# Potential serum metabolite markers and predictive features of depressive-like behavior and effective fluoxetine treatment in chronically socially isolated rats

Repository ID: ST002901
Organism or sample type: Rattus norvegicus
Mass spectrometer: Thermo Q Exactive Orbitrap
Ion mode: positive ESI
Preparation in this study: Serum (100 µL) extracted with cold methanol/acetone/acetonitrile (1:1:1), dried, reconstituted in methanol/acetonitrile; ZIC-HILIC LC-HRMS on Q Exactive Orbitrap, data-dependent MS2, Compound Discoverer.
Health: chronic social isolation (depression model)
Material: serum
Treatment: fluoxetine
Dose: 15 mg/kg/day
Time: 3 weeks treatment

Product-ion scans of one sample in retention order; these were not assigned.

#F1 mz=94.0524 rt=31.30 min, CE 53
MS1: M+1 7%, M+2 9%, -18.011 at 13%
50.5828 | 53; 54.0342 | 100; 71.7985 | 62

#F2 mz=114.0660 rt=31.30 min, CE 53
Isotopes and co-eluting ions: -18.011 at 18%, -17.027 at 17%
51.9731 | 46; 114.0663 | 100

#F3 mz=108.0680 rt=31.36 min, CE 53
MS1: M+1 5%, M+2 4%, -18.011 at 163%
52.7489 | 72; 57.4620 | 72; 62.0185 | 80; 62.2091 | 89; 76.1550 | 100; 89.6791 | 79

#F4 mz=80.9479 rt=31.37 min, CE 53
53.9979 | 23; 54.0344 | 100

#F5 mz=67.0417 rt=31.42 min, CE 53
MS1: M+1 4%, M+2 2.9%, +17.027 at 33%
64.4476 | 100

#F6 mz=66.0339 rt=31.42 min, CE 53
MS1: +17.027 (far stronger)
56.4883 | 8; 60.0771 | 10; 61.4866 | 10; 66.0342 | 100

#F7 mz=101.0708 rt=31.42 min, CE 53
58.0291 | 30; 60.0449 | 100; 61.0402 | 25

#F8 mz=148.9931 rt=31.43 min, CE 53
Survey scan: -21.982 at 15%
51.9838 | 88; 56.8852 | 78; 64.8724 | 92; 65.5334 | 74; 86.7800 | 100; 86.9244 | 78; 89.7386 | 76; 121.2004 | 100; 126.8073 | 91; 142.9459 | 88

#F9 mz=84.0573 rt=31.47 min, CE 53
56.0500 | 100; 82.0334 | 29

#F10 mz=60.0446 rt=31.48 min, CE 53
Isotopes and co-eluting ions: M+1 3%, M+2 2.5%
51.6208 | 1; 52.4616 | 1; 60.0448 | 100

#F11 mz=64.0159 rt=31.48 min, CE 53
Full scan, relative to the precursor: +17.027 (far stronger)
57.0389 | 100

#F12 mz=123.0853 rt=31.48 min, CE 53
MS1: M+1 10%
68.0577 | 6; 80.0500 | 12; 95.0687 | 9; 110.1001 | 7; 123.0859 | 100

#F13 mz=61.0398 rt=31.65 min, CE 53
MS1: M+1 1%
50.4116 | 1; 61.0400 | 100

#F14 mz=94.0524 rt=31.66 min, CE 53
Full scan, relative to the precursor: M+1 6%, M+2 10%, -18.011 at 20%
54.0343 | 100; 54.9734 | 72; 59.0031 | 80

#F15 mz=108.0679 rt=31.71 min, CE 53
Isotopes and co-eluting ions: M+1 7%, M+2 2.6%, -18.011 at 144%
70.9424 | 88; 79.0184 | 100; 88.2801 | 90

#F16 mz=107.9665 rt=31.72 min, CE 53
59.9132 | 81; 63.2866 | 100; 90.6747 | 90; 100.3209 | 91

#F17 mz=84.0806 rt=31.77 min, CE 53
56.0500 | 100; 84.0810 | 77

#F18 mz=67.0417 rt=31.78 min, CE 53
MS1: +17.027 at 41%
51.7235 | 85; 53.8361 | 93; 62.9798 | 100; 63.9245 | 90; 64.7871 | 100

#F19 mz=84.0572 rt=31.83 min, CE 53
56.0499 | 100; 68.0592 | 36; 73.1007 | 36

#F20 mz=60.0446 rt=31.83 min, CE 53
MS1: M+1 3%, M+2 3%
51.8607 | 1; 60.0448 | 100

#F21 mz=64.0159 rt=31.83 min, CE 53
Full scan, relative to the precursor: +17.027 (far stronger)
60.0604 | 100

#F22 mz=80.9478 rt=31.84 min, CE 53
53.9979 | 14; 54.0343 | 100; 55.8934 | 4; 64.9020 | 4

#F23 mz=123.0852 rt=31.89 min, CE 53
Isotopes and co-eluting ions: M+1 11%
68.0573 | 6; 80.0499 | 14; 91.9487 | 9; 95.0683 | 12; 96.0447 | 8; 96.0745 | 9; 123.0860 | 100

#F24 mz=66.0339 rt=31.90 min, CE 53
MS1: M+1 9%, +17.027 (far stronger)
56.2266 | 9; 66.0342 | 100

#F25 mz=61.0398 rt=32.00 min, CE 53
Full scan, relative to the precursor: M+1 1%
61.0401 | 100

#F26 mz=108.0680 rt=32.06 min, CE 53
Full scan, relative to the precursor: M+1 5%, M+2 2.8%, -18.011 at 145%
55.7354 | 100; 57.3429 | 94; 67.9875 | 100

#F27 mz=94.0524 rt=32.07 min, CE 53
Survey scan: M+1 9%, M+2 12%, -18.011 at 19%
60.1603 | 80; 60.2282 | 86; 65.2700 | 75; 82.5215 | 100

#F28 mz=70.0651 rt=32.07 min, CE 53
55.7088 | 7; 70.0654 | 100

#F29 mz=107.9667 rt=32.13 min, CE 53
54.0276 | 67; 55.0481 | 62; 70.8898 | 67; 91.9493 | 100

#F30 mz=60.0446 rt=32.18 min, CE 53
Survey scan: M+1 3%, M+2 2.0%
60.0448 | 100; 60.0813 | 32

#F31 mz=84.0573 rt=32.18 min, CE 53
53.4650 | 37; 56.0499 | 100; 58.3588 | 36; 74.0965 | 40; 76.1248 | 37

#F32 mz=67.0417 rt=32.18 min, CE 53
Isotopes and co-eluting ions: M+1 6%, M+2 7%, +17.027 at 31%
66.0342 | 80; 67.0295 | 100

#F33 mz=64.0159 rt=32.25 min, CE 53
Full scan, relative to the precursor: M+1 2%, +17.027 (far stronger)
54.2154 | 53; 54.3783 | 64; 64.0184 | 100

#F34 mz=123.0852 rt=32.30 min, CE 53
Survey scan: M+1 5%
80.0498 | 19; 91.9495 | 9; 95.0687 | 12; 123.0858 | 100

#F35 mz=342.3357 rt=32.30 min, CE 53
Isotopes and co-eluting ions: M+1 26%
57.0703 | 100; 59.0683 | 32; 76.0130 | 33; 111.0212 | 38; 168.0022 | 39; 283.2630 | 70; 311.7836 | 44; 342.3352 | 65

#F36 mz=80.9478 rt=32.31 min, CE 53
53.1877 | 4; 53.9980 | 15; 54.0343 | 100; 72.4609 | 5; 72.4718 | 5

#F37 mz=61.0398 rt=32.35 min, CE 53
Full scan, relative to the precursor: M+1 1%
61.0401 | 100; 61.0845 | 2

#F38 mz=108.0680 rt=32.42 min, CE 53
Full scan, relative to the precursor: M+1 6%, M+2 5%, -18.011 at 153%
53.1800 | 96; 54.2112 | 95; 66.9842 | 100; 99.3914 | 98

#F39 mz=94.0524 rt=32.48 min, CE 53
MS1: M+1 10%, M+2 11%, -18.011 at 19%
55.3234 | 90; 58.7548 | 90; 58.8292 | 87; 62.4716 | 98; 89.5637 | 100

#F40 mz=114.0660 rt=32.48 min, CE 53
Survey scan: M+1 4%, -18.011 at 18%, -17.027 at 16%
55.0549 | 53; 60.5694 | 51; 91.9516 | 61; 114.0665 | 100

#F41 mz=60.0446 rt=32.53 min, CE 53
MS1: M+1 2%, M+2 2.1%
60.0448 | 100; 60.0812 | 35

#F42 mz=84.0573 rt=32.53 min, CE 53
56.0500 | 100; 65.0390 | 39; 71.0423 | 37

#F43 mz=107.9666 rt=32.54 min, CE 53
51.1231 | 77; 59.9259 | 85; 62.8238 | 87; 70.2040 | 87; 89.0903 | 100; 92.5485 | 87

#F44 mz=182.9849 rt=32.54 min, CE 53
83.9790 | 93; 108.4508 | 97; 117.8146 | 100; 125.5408 | 88; 179.3427 | 91

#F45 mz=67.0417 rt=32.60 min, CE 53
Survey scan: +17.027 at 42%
55.6275 | 79; 58.2257 | 89; 58.2566 | 76; 59.8460 | 100

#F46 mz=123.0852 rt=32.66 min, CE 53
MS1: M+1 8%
59.9986 | 5; 80.0496 | 10; 95.0682 | 12; 96.0748 | 11; 107.0801 | 7; 123.0860 | 100

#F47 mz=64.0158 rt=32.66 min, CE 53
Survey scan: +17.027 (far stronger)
50.9115 | 100

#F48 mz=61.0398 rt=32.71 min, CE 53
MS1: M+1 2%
50.5146 | 2; 61.0401 | 100

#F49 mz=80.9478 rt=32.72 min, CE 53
53.9980 | 15; 54.0343 | 100; 76.0921 | 4

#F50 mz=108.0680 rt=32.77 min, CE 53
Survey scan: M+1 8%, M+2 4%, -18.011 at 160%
54.4605 | 87; 59.5110 | 91; 64.4268 | 100

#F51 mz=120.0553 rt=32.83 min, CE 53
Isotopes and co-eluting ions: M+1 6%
91.9491 | 100

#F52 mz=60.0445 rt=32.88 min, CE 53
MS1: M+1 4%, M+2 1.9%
51.9948 | 1; 54.8062 | 1; 60.0449 | 100

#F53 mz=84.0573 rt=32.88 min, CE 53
56.0500 | 100; 64.0712 | 36; 73.0053 | 38

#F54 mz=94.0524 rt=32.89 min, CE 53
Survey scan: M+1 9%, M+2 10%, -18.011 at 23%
54.0344 | 100; 74.1516 | 100; 74.9116 | 79

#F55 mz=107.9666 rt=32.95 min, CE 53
52.5295 | 76; 76.3676 | 100; 82.8006 | 90; 97.9227 | 96
